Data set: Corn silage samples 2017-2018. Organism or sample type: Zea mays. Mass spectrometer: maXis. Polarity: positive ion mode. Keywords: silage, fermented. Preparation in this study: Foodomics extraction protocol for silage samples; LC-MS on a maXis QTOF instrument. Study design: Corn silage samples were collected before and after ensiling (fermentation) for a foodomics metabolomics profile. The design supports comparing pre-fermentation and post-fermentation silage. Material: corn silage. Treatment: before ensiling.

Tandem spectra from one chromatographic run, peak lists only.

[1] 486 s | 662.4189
M/Z & Abundance (%) \\
662.417 & 100 \\
589.359 & 43 \\
590.364 & 15 \\
476.276 & 12 \\
462.259 & 7 \\
534.319 & 6 \\
222.114 & 5 \\
548.333 & 4 \\
591.365 & 4 \\
477.272 & 4 \\
209.081 & 4 \\
123.043 & 4 \\
363.183 & 3 \\
181.087 & 3 \\
463.263 & 3 \\
123.082 & 3 \\
605.352 & 3 \\
277.158 & 3 \\
197.080 & 2 \\
335.188 & 2 \\
223.098 & 2 \\
251.126 & 2 \\

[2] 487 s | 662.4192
M/Z & Abundance (%) \\
662.417 & 100 \\
589.358 & 45 \\
476.276 & 15 \\
590.361 & 14 \\
462.260 & 8 \\
335.196 & 7 \\
548.335 & 7 \\
222.113 & 7 \\
534.315 & 6 \\
349.211 & 5 \\
197.081 & 5 \\
477.278 & 4 \\
591.369 & 3 \\
181.086 & 3 \\
209.080 & 3 \\
549.332 & 3 \\
123.044 & 3 \\
323.144 & 3 \\
377.204 & 3 \\
605.352 & 3 \\
137.060 & 3 \\
277.152 & 3 \\

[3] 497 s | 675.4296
M/Z & Abundance (%) \\
675.430 & 100 \\
603.373 & 18 \\
604.374 & 6 \\
490.293 & 6 \\
476.280 & 5 \\
181.086 & 5 \\
209.081 & 5 \\
197.080 & 4 \\
123.042 & 4 \\
137.058 & 4 \\
349.213 & 4 \\
222.114 & 3 \\
255.121 & 3 \\
562.344 & 3 \\
449.259 & 2 \\
357.154 & 2 \\
311.148 & 2 \\
139.077 & 2 \\
341.160 & 2 \\
265.105 & 2 \\
329.157 & 2 \\
253.106 & 2 \\

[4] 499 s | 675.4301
M/Z & Abundance (%) \\
675.428 & 100 \\
137.059 & 11 \\
181.086 & 9 \\
603.378 & 8 \\
209.081 & 7 \\
311.150 & 7 \\
123.043 & 7 \\
271.118 & 6 \\
490.289 & 6 \\
197.079 & 6 \\
357.152 & 5 \\
237.113 & 5 \\
255.123 & 5 \\
297.135 & 5 \\
476.275 & 5 \\
267.121 & 4 \\
325.166 & 4 \\
385.185 & 4 \\
265.106 & 4 \\
177.091 & 3 \\
349.201 & 3 \\
293.140 & 3 \\

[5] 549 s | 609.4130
M/Z & Abundance (%) \\
609.412 & 100 \\
295.229 & 20 \\
277.217 & 15 \\
317.211 & 12 \\
593.425 & 11 \\
323.148 & 9 \\
315.195 & 8 \\
123.042 & 6 \\
197.079 & 5 \\
296.234 & 5 \\
137.058 & 5 \\
195.101 & 5 \\
181.085 & 4 \\
193.083 & 4 \\
237.111 & 4 \\
311.145 & 4 \\
307.152 & 4 \\
295.114 & 3 \\
278.222 & 3 \\
594.423 & 3 \\
211.094 & 3 \\
253.108 & 3 \\

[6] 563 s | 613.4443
M/Z & Abundance (%) \\
613.443 & 100 \\
611.430 & 85 \\
595.434 & 70 \\
317.211 & 32 \\
596.435 & 26 \\
181.084 & 14 \\
209.080 & 14 \\
237.111 & 11 \\
137.059 & 9 \\
195.101 & 9 \\
597.446 & 9 \\
297.130 & 9 \\
123.044 & 9 \\
369.187 & 8 \\
323.149 & 8 \\
355.073 & 8 \\
339.145 & 8 \\
311.150 & 7 \\
295.115 & 7 \\
341.155 & 6 \\
318.210 & 6 \\
223.095 & 6 \\

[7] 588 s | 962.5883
M/Z & Abundance (%) \\
962.587 & 100 \\
681.346 & 9 \\
683.363 & 6 \\
682.351 & 3 \\
684.366 & 3 \\
799.536 & 2 \\
197.082 & 1 \\
123.043 & 1 \\
193.086 & 1 \\
137.060 & 1 \\

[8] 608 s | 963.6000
M/Z & Abundance (%) \\
963.600 & 100 \\
683.362 & 6 \\
684.365 & 4 \\
337.276 & 2 \\
338.278 & 1 \\
801.551 & 1 \\
685.365 & 1 \\
600.511 & 1 \\
618.519 & 1 \\
802.548 & 1 \\
123.043 & 1 \\

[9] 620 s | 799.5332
M/Z & Abundance (%) \\
799.532 & 100 \\
519.293 & 13 \\
521.308 & 9 \\
520.300 & 4 \\
123.043 & 3 \\
522.313 & 3 \\
237.111 & 3 \\
197.080 & 2 \\
137.059 & 2 \\
209.080 & 2 \\
385.184 & 2 \\
337.277 & 2 \\
211.095 & 1 \\
193.085 & 1 \\
184.076 & 1 \\
338.281 & 1 \\
181.086 & 1 \\
335.260 & 1 \\
207.103 & 1 \\
381.189 & 1 \\
195.102 & 1 \\
797.536 & 1 \\

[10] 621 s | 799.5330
M/Z & Abundance (%) \\
799.533 & 100 \\
519.293 & 13 \\
521.309 & 10 \\
520.298 & 4 \\
522.312 & 3 \\
123.043 & 2 \\
237.112 & 2 \\
335.258 & 2 \\
337.274 & 2 \\
184.075 & 1 \\
295.154 & 1 \\
209.079 & 1 \\
197.080 & 1 \\
137.059 & 1 \\
179.070 & 1 \\
385.187 & 1 \\
323.149 & 1 \\
267.124 & 1 \\
179.106 & 1 \\
193.083 & 1 \\
239.089 & 1 \\
381.185 & 1 \\

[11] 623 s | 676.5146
M/Z & Abundance (%) \\
676.515 & 100 \\
198.151 & 94 \\
199.152 & 13 \\
658.503 & 12 \\
180.140 & 11 \\
293.214 & 10 \\
296.187 & 9 \\
123.043 & 9 \\
673.505 & 8 \\
588.429 & 7 \\
278.177 & 6 \\
86.061 & 6 \\
140.072 & 6 \\
209.080 & 6 \\
197.081 & 5 \\
268.192 & 5 \\
659.506 & 5 \\
255.122 & 5 \\
137.060 & 4 \\
558.417 & 4 \\
109.101 & 4 \\
237.111 & 4 \\

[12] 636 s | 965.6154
M/Z & Abundance (%) \\
965.615 & 100 \\
681.342 & 6 \\
687.392 & 2 \\
622.027 & 2 \\
682.348 & 2 \\
688.400 & 1 \\
123.042 & 1 \\
209.079 & 1 \\
181.087 & 1 \\
335.261 & 1 \\
237.111 & 1 \\
803.555 & 1 \\
341.304 & 1 \\
295.152 & 1 \\
283.118 & 1 \\
197.081 & 1 \\
251.127 & 1 \\
475.219 & 1 \\
137.059 & 1 \\
311.148 & 1 \\
499.257 & 1 \\
517.267 & 1 \\

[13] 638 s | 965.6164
M/Z & Abundance (%) \\
965.616 & 100 \\
681.344 & 6 \\
622.028 & 6 \\
271.117 & 5 \\
123.041 & 4 \\
137.062 & 4 \\
197.080 & 4 \\
237.110 & 3 \\
211.099 & 3 \\
179.073 & 3 \\
283.119 & 3 \\
687.398 & 3 \\
682.354 & 2 \\
801.545 & 2 \\
195.100 & 2 \\
515.241 & 2 \\
209.083 & 2 \\
415.199 & 2 \\
111.084 & 2 \\
399.203 & 2 \\
517.233 & 2 \\
193.086 & 2 \\

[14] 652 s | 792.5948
M/Z & Abundance (%) \\
792.595 & 100 \\
123.044 & 3 \\
209.081 & 2 \\
237.112 & 2 \\
255.121 & 2 \\
197.082 & 2 \\
137.058 & 1 \\
789.545 & 1 \\
397.183 & 1 \\
211.099 & 1 \\
790.556 & 1 \\
262.253 & 1 \\
385.184 & 1 \\
153.057 & 1 \\
113.061 & 1 \\
221.116 & 1 \\
409.221 & 1 \\
323.156 & 1 \\
267.123 & 1 \\
253.106 & 1 \\
369.187 & 1 \\
235.130 & 1 \\

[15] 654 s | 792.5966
M/Z & Abundance (%) \\
792.595 & 100 \\
123.044 & 4 \\
197.081 & 4 \\
137.057 & 3 \\
195.101 & 3 \\
262.256 & 2 \\
267.124 & 2 \\
209.080 & 2 \\
415.196 & 2 \\
381.184 & 2 \\
181.087 & 2 \\
221.119 & 2 \\
403.192 & 2 \\
123.082 & 2 \\
237.116 & 2 \\
789.554 & 2 \\
413.181 & 2 \\
271.116 & 2 \\
323.152 & 2 \\
251.129 & 2 \\
193.086 & 2 \\
431.188 & 2 \\

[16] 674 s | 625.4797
M/Z & Abundance (%) \\
622.029 & 100 \\
623.032 & 28 \\
540.007 & 15 \\
477.990 & 7 \\
558.017 & 6 \\
393.973 & 4 \\
455.988 & 4 \\
475.996 & 3 \\
625.480 & 3 \\
541.010 & 3 \\
413.979 & 3 \\
331.956 & 2 \\
415.974 & 2 \\

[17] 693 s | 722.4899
M/Z & Abundance (%) \\
551.331 & 100 \\
607.392 & 91 \\
495.268 & 87 \\
663.453 & 62 \\
685.436 & 58 \\
608.396 & 37 \\
552.334 & 34 \\
664.456 & 31 \\
496.271 & 21 \\
439.207 & 21 \\
686.440 & 17 \\
609.401 & 8 \\
553.338 & 7 \\
237.112 & 5 \\
665.458 & 5 \\
323.148 & 4 \\
181.085 & 4 \\
255.122 & 4 \\
123.045 & 4 \\
329.160 & 3 \\
440.208 & 3 \\
197.081 & 3 \\

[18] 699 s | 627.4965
M/Z & Abundance (%) \\
627.496 & 100 \\
624.033 & 41 \\
323.146 & 22 \\
123.043 & 17 \\
311.151 & 12 \\
625.309 & 11 \\
345.242 & 11 \\
625.036 & 11 \\
295.151 & 11 \\
209.080 & 10 \\
137.060 & 10 \\
237.113 & 10 \\
325.163 & 9 \\
181.083 & 9 \\
329.163 & 9 \\
369.188 & 9 \\
255.123 & 9 \\
179.071 & 9 \\
193.084 & 8 \\
195.101 & 8 \\
353.157 & 7 \\
253.107 & 7 \\

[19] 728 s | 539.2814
M/Z & Abundance (%) \\
282.281 & 100 \\
123.042 & 44 \\
295.153 & 41 \\
237.111 & 32 \\
283.283 & 31 \\
209.082 & 30 \\
195.102 & 26 \\
251.128 & 26 \\
181.086 & 26 \\
193.085 & 22 \\
223.097 & 21 \\
537.259 & 20 \\
295.118 & 20 \\
281.299 & 20 \\
221.115 & 19 \\
293.141 & 19 \\
137.058 & 16 \\
177.090 & 16 \\
179.070 & 16 \\
283.114 & 16 \\
309.132 & 16 \\
539.284 & 15 \\

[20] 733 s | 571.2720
M/Z & Abundance (%) \\
123.043 & 100 \\
237.111 & 68 \\
209.079 & 66 \\
181.087 & 62 \\
329.159 & 59 \\
197.080 & 50 \\
311.147 & 49 \\
295.154 & 48 \\
137.058 & 47 \\
267.122 & 45 \\
195.100 & 43 \\
223.096 & 39 \\
179.069 & 36 \\
193.084 & 35 \\
211.094 & 33 \\
251.128 & 32 \\
235.132 & 27 \\
569.304 & 27 \\
177.091 & 27 \\
253.108 & 27 \\
341.158 & 26 \\
283.117 & 26 \\

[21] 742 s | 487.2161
M/Z & Abundance (%) \\
209.081 & 100 \\
123.043 & 76 \\
197.080 & 42 \\
137.059 & 33 \\
237.112 & 32 \\
223.095 & 30 \\
181.084 & 25 \\
253.106 & 18 \\
297.131 & 17 \\
193.085 & 16 \\
179.070 & 16 \\
251.094 & 16 \\
281.135 & 16 \\
210.088 & 15 \\
271.118 & 13 \\
165.056 & 13 \\
207.099 & 12 \\
195.103 & 12 \\
325.162 & 12 \\
124.047 & 12 \\
251.123 & 11 \\
125.024 & 11 \\

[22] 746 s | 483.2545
M/Z & Abundance (%) \\
123.044 & 100 \\
237.111 & 79 \\
209.080 & 69 \\
193.085 & 47 \\
223.095 & 43 \\
137.059 & 41 \\
181.084 & 39 \\
295.152 & 35 \\
179.070 & 35 \\
483.255 & 34 \\
177.090 & 34 \\
481.245 & 30 \\
235.133 & 30 \\
251.130 & 29 \\
197.080 & 27 \\
121.064 & 27 \\
293.139 & 26 \\
195.101 & 26 \\
265.106 & 23 \\
221.119 & 23 \\
253.108 & 23 \\
239.092 & 22 \\

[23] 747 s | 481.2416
M/Z & Abundance (%) \\
237.112 & 100 \\
123.044 & 63 \\
193.085 & 56 \\
179.071 & 55 \\
223.094 & 44 \\
209.081 & 42 \\
181.084 & 38 \\
251.127 & 34 \\
137.059 & 34 \\
195.101 & 33 \\
235.133 & 33 \\
295.154 & 31 \\
177.092 & 30 \\
293.134 & 29 \\
481.247 & 29 \\
197.081 & 27 \\
207.102 & 27 \\
121.065 & 27 \\
277.142 & 26 \\
479.230 & 26 \\
267.120 & 25 \\
249.112 & 24 \\

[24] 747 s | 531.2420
M/Z & Abundance (%) \\
123.043 & 100 \\
197.081 & 51 \\
209.079 & 42 \\
237.111 & 41 \\
137.058 & 36 \\
181.085 & 30 \\
211.095 & 24 \\
179.071 & 23 \\
195.101 & 22 \\
255.122 & 22 \\
529.454 & 20 \\
193.085 & 20 \\
271.119 & 18 \\
251.127 & 18 \\
267.123 & 16 \\
529.260 & 16 \\
235.133 & 16 \\
253.107 & 15 \\
165.055 & 15 \\
283.115 & 14 \\
295.152 & 14 \\
529.387 & 14 \\

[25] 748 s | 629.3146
M/Z & Abundance (%) \\
123.043 & 100 \\
137.059 & 67 \\
329.159 & 66 \\
197.081 & 65 \\
311.148 & 59 \\
237.111 & 49 \\
323.149 & 47 \\
209.080 & 46 \\
325.164 & 46 \\
181.085 & 42 \\
255.120 & 36 \\
195.102 & 36 \\
295.152 & 35 \\
179.070 & 32 \\
183.064 & 31 \\
341.158 & 31 \\
253.109 & 29 \\
629.316 & 29 \\
193.086 & 28 \\
327.143 & 28 \\
369.191 & 25 \\
211.097 & 24 \\

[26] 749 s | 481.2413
M/Z & Abundance (%) \\
237.112 & 100 \\
123.043 & 93 \\
209.079 & 62 \\
193.085 & 56 \\
181.085 & 48 \\
223.096 & 43 \\
195.102 & 42 \\
235.132 & 41 \\
481.242 & 38 \\
295.153 & 38 \\
267.122 & 35 \\
251.127 & 34 \\
293.136 & 33 \\
479.262 & 32 \\
479.228 & 32 \\
179.069 & 29 \\
163.076 & 25 \\
221.117 & 24 \\
121.063 & 24 \\
265.104 & 23 \\
177.090 & 22 \\
291.155 & 21 \\

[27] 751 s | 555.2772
M/Z & Abundance (%) \\
237.111 & 100 \\
123.043 & 90 \\
181.085 & 81 \\
195.100 & 62 \\
193.085 & 56 \\
197.080 & 56 \\
295.116 & 54 \\
295.155 & 48 \\
137.059 & 37 \\
555.274 & 35 \\
311.149 & 34 \\
251.126 & 34 \\
553.296 & 32 \\
179.070 & 32 \\
267.123 & 32 \\
323.148 & 30 \\
223.096 & 29 \\
221.117 & 28 \\
209.083 & 27 \\
235.130 & 27 \\
307.154 & 25 \\
253.106 & 23 \\

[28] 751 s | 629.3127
M/Z & Abundance (%) \\
123.043 & 100 \\
329.157 & 91 \\
181.087 & 72 \\
197.081 & 67 \\
295.155 & 58 \\
323.149 & 53 \\
137.059 & 53 \\
237.110 & 52 \\
311.147 & 52 \\
209.080 & 52 \\
325.164 & 40 \\
267.124 & 38 \\
193.085 & 35 \\
369.191 & 34 \\
341.157 & 33 \\
255.122 & 33 \\
195.099 & 30 \\
253.105 & 27 \\
179.068 & 27 \\
295.117 & 26 \\
223.095 & 26 \\
385.184 & 26 \\

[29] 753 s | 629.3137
M/Z & Abundance (%) \\
123.043 & 100 \\
197.080 & 85 \\
323.147 & 77 \\
237.112 & 66 \\
209.080 & 58 \\
329.157 & 57 \\
195.101 & 55 \\
341.158 & 51 \\
137.058 & 51 \\
193.086 & 45 \\
311.150 & 45 \\
181.085 & 44 \\
325.165 & 43 \\
295.154 & 36 \\
283.119 & 34 \\
255.120 & 34 \\
179.071 & 33 \\
369.187 & 31 \\
221.114 & 30 \\
253.107 & 29 \\
265.108 & 29 \\
251.126 & 28 \\

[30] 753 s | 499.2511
M/Z & Abundance (%) \\
123.043 & 100 \\
237.111 & 60 \\
209.081 & 56 \\
295.155 & 40 \\
181.085 & 40 \\
267.122 & 34 \\
137.059 & 33 \\
179.070 & 33 \\
251.127 & 33 \\
195.100 & 31 \\
197.079 & 29 \\
223.095 & 28 \\
193.085 & 26 \\
255.123 & 25 \\
163.073 & 23 \\
121.065 & 23 \\
235.131 & 22 \\
497.235 & 19 \\
293.136 & 18 \\
221.080 & 17 \\
211.095 & 16 \\
309.168 & 16 \\

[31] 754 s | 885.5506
M/Z & Abundance (%) \\
607.256 & 100 \\
547.235 & 75 \\
885.551 & 51 \\
608.259 & 37 \\
548.240 & 28 \\
606.249 & 21 \\
579.266 & 8 \\
609.265 & 7 \\
123.043 & 6 \\
549.243 & 6 \\
857.563 & 6 \\
197.081 & 4 \\
858.559 & 4 \\
209.080 & 4 \\
211.095 & 4 \\
237.113 & 4 \\
580.255 & 3 \\
181.084 & 3 \\
137.059 & 3 \\
193.087 & 3 \\
267.122 & 3 \\
455.222 & 2 \\

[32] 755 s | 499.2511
M/Z & Abundance (%) \\
123.043 & 100 \\
237.112 & 72 \\
209.080 & 47 \\
179.070 & 44 \\
223.095 & 44 \\
181.085 & 42 \\
295.152 & 41 \\
267.122 & 39 \\
197.081 & 38 \\
137.059 & 38 \\
235.134 & 32 \\
255.123 & 31 \\
251.126 & 30 \\
193.086 & 30 \\
239.089 & 29 \\
195.099 & 29 \\
497.273 & 27 \\
279.122 & 24 \\
253.105 & 22 \\
177.088 & 22 \\
283.116 & 21 \\
499.251 & 21 \\

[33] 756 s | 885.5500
M/Z & Abundance (%) \\
607.254 & 100 \\
547.234 & 71 \\
885.552 & 56 \\
608.258 & 38 \\
548.239 & 29 \\
606.248 & 24 \\
609.265 & 10 \\
579.265 & 8 \\
549.244 & 7 \\
857.550 & 7 \\
580.261 & 5 \\
858.555 & 4 \\
123.044 & 4 \\
181.085 & 4 \\
197.080 & 4 \\
237.110 & 3 \\
209.080 & 3 \\
295.156 & 3 \\
195.101 & 2 \\
211.095 & 2 \\
415.200 & 2 \\
575.227 & 2 \\

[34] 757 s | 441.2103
M/Z & Abundance (%) \\
123.043 & 100 \\
209.080 & 62 \\
237.112 & 57 \\
181.086 & 41 \\
121.064 & 35 \\
197.081 & 33 \\
193.084 & 33 \\
137.059 & 29 \\
251.128 & 27 \\
179.071 & 26 \\
283.115 & 25 \\
235.132 & 24 \\
255.123 & 24 \\
267.120 & 21 \\
251.092 & 21 \\
223.094 & 20 \\
179.107 & 20 \\
295.154 & 19 \\
165.054 & 18 \\
311.147 & 18 \\
221.115 & 17 \\
439.231 & 16 \\

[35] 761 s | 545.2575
M/Z & Abundance (%) \\
123.043 & 100 \\
209.080 & 84 \\
197.080 & 66 \\
267.120 & 63 \\
283.117 & 53 \\
137.059 & 39 \\
211.096 & 33 \\
223.094 & 33 \\
179.071 & 31 \\
181.085 & 29 \\
237.113 & 28 \\
193.084 & 25 \\
543.414 & 25 \\
295.155 & 23 \\
253.106 & 21 \\
297.136 & 20 \\
195.102 & 20 \\
255.120 & 20 \\
311.146 & 19 \\
121.065 & 19 \\
545.262 & 19 \\
235.133 & 19 \\

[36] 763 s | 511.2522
M/Z & Abundance (%) \\
209.080 & 100 \\
237.112 & 90 \\
267.123 & 87 \\
123.043 & 87 \\
137.057 & 70 \\
181.085 & 51 \\
509.264 & 49 \\
295.151 & 49 \\
251.128 & 45 \\
193.086 & 44 \\
195.100 & 44 \\
253.107 & 39 \\
179.070 & 39 \\
197.080 & 38 \\
121.064 & 38 \\
323.149 & 31 \\
207.100 & 31 \\
211.095 & 30 \\
279.123 & 30 \\
283.115 & 28 \\
235.133 & 28 \\
265.105 & 27 \\

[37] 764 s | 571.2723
M/Z & Abundance (%) \\
123.043 & 100 \\
209.079 & 67 \\
179.070 & 58 \\
197.079 & 58 \\
195.100 & 54 \\
237.114 & 50 \\
181.084 & 45 \\
295.156 & 42 \\
137.059 & 42 \\
311.148 & 40 \\
329.157 & 31 \\
327.141 & 29 \\
267.121 & 27 \\
193.082 & 26 \\
223.095 & 26 \\
283.117 & 24 \\
211.095 & 24 \\
309.135 & 23 \\
253.107 & 23 \\
271.117 & 23 \\
325.162 & 20 \\
177.091 & 20 \\

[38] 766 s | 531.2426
M/Z & Abundance (%) \\
123.043 & 100 \\
209.079 & 57 \\
137.059 & 54 \\
181.085 & 53 \\
197.078 & 52 \\
271.119 & 40 \\
237.110 & 39 \\
179.068 & 31 \\
195.101 & 28 \\
193.085 & 28 \\
329.157 & 26 \\
529.429 & 25 \\
529.450 & 24 \\
211.096 & 22 \\
529.260 & 21 \\
255.119 & 20 \\
267.121 & 19 \\
253.102 & 17 \\
207.099 & 17 \\
311.149 & 17 \\
283.117 & 16 \\
251.126 & 16 \\

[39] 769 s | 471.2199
M/Z & Abundance (%) \\
123.043 & 100 \\
209.081 & 93 \\
223.097 & 42 \\
197.081 & 38 \\
193.085 & 35 \\
237.113 & 30 \\
137.058 & 29 \\
181.085 & 28 \\
179.071 & 27 \\
471.221 & 26 \\
267.122 & 25 \\
283.119 & 24 \\
253.105 & 23 \\
195.101 & 23 \\
207.099 & 22 \\
210.083 & 20 \\
265.108 & 20 \\
251.129 & 18 \\
469.241 & 17 \\
295.154 & 17 \\
179.107 & 17 \\
211.095 & 17 \\

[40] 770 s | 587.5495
M/Z & Abundance (%) \\
587.549 & 100 \\
123.043 & 11 \\
209.080 & 7 \\
197.080 & 7 \\
137.058 & 6 \\
329.156 & 6 \\
237.111 & 6 \\
255.122 & 5 \\
181.085 & 5 \\
195.101 & 4 \\
311.149 & 3 \\
267.121 & 3 \\
193.086 & 3 \\
211.094 & 3 \\
223.095 & 3 \\
165.053 & 3 \\
235.134 & 3 \\
279.120 & 2 \\
341.156 & 2 \\
295.149 & 2 \\
179.070 & 2 \\
585.486 & 2 \\

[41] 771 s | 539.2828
M/Z & Abundance (%) \\
123.043 & 100 \\
237.112 & 70 \\
295.155 & 56 \\
181.085 & 48 \\
195.100 & 46 \\
193.085 & 44 \\
209.081 & 41 \\
179.070 & 36 \\
251.126 & 36 \\
537.258 & 35 \\
137.058 & 33 \\
197.080 & 31 \\
283.117 & 31 \\
267.123 & 30 \\
295.116 & 30 \\
223.096 & 29 \\
293.136 & 29 \\
235.132 & 28 \\
221.114 & 27 \\
539.279 & 26 \\
279.124 & 26 \\
277.143 & 26 \\

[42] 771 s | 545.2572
M/Z & Abundance (%) \\
123.043 & 100 \\
209.079 & 75 \\
197.080 & 51 \\
283.117 & 50 \\
237.111 & 49 \\
267.123 & 42 \\
137.058 & 41 \\
181.084 & 40 \\
193.087 & 39 \\
195.101 & 38 \\
295.150 & 26 \\
545.257 & 26 \\
223.097 & 26 \\
235.133 & 25 \\
179.068 & 22 \\
357.156 & 22 \\
253.107 & 22 \\
297.133 & 20 \\
179.103 & 20 \\
311.150 & 20 \\
207.101 & 20 \\
323.146 & 19 \\

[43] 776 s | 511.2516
M/Z & Abundance (%) \\
123.043 & 100 \\
209.079 & 74 \\
181.087 & 69 \\
267.122 & 57 \\
237.113 & 41 \\
251.128 & 40 \\
509.268 & 38 \\
193.086 & 38 \\
223.096 & 34 \\
197.081 & 33 \\
121.064 & 25 \\
179.104 & 25 \\
163.075 & 25 \\
179.068 & 24 \\
137.059 & 24 \\
511.254 & 23 \\
325.163 & 23 \\
195.099 & 23 \\
265.105 & 23 \\
283.115 & 22 \\
295.116 & 21 \\
235.133 & 20 \\

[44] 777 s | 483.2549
M/Z & Abundance (%) \\
123.043 & 100 \\
237.111 & 74 \\
209.080 & 65 \\
223.096 & 60 \\
193.086 & 49 \\
137.058 & 48 \\
179.070 & 40 \\
195.101 & 35 \\
235.134 & 33 \\
267.121 & 33 \\
295.155 & 28 \\
181.084 & 28 \\
163.076 & 28 \\
165.053 & 26 \\
483.261 & 26 \\
293.139 & 26 \\
481.281 & 25 \\
481.240 & 25 \\
279.123 & 24 \\
251.124 & 24 \\
283.116 & 23 \\
255.122 & 23 \\

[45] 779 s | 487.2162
M/Z & Abundance (%) \\
123.043 & 100 \\
209.080 & 90 \\
223.095 & 54 \\
197.080 & 52 \\
181.085 & 46 \\
283.119 & 39 \\
137.058 & 38 \\
297.130 & 23 \\
193.084 & 20 \\
271.116 & 16 \\
165.055 & 16 \\
125.022 & 16 \\
211.097 & 15 \\
207.101 & 15 \\
485.236 & 15 \\
255.122 & 15 \\
237.108 & 15 \\
267.124 & 14 \\
431.348 & 14 \\
210.083 & 13 \\
265.108 & 13 \\
295.157 & 13 \\

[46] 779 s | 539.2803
M/Z & Abundance (%) \\
123.043 & 100 \\
237.112 & 90 \\
181.085 & 74 \\
209.079 & 58 \\
295.152 & 58 \\
295.115 & 56 \\
539.286 & 53 \\
179.070 & 50 \\
137.058 & 47 \\
193.087 & 44 \\
282.282 & 43 \\
537.262 & 41 \\
267.121 & 41 \\
197.081 & 40 \\
307.154 & 40 \\
311.149 & 36 \\
195.101 & 36 \\
235.134 & 34 \\
253.106 & 33 \\
279.123 & 33 \\
351.178 & 30 \\
163.076 & 29 \\

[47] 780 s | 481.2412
M/Z & Abundance (%) \\
123.043 & 100 \\
237.112 & 84 \\
179.070 & 48 \\
193.085 & 44 \\
181.085 & 39 \\
137.059 & 36 \\
251.127 & 36 \\
209.080 & 33 \\
295.152 & 32 \\
481.247 & 32 \\
223.094 & 30 \\
293.138 & 29 \\
195.100 & 29 \\
479.254 & 28 \\
267.121 & 28 \\
277.144 & 26 \\
221.117 & 26 \\
253.106 & 25 \\
279.118 & 24 \\
265.105 & 23 \\
235.132 & 23 \\
235.097 & 22 \\

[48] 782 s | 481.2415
M/Z & Abundance (%) \\
123.043 & 100 \\
237.112 & 96 \\
193.084 & 57 \\
181.084 & 52 \\
137.060 & 45 \\
209.080 & 40 \\
295.153 & 38 \\
223.096 & 37 \\
163.074 & 34 \\
479.262 & 32 \\
179.070 & 32 \\
177.089 & 31 \\
251.127 & 30 \\
121.065 & 30 \\
197.078 & 29 \\
235.130 & 28 \\
221.118 & 28 \\
253.106 & 25 \\
293.137 & 24 \\
195.101 & 23 \\
165.055 & 22 \\
251.095 & 22 \\

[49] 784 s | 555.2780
M/Z & Abundance (%) \\
123.043 & 100 \\
237.111 & 82 \\
181.085 & 62 \\
209.081 & 58 \\
311.148 & 52 \\
137.058 & 49 \\
295.153 & 49 \\
195.102 & 46 \\
553.289 & 42 \\
253.108 & 41 \\
555.275 & 41 \\
179.068 & 40 \\
193.085 & 38 \\
251.127 & 37 \\
235.132 & 36 \\
295.118 & 35 \\
223.097 & 33 \\
197.079 & 32 \\
309.165 & 28 \\
165.053 & 26 \\
177.090 & 24 \\
267.121 & 24 \\

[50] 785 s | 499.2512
M/Z & Abundance (%) \\
123.043 & 100 \\
237.110 & 70 \\
181.084 & 69 \\
295.153 & 41 \\
179.069 & 39 \\
209.078 & 39 \\
137.059 & 38 \\
195.101 & 38 \\
193.085 & 35 \\
251.129 & 34 \\
223.096 & 32 \\
497.277 & 31 \\
267.120 & 31 \\
197.079 & 29 \\
253.107 & 27 \\
235.130 & 27 \\
253.142 & 26 \\
369.190 & 25 \\
497.235 & 24 \\
165.054 & 24 \\
121.063 & 22 \\
255.121 & 21 \\

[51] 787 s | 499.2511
M/Z & Abundance (%) \\
123.043 & 100 \\
237.112 & 81 \\
181.085 & 70 \\
195.101 & 57 \\
209.081 & 56 \\
197.081 & 54 \\
137.059 & 52 \\
235.131 & 46 \\
193.085 & 41 \\
497.275 & 41 \\
223.095 & 40 \\
253.104 & 40 \\
267.122 & 36 \\
295.151 & 33 \\
497.235 & 31 \\
179.071 & 31 \\
179.106 & 30 \\
165.055 & 30 \\
177.090 & 30 \\
211.096 & 30 \\
121.064 & 28 \\
499.252 & 28 \\
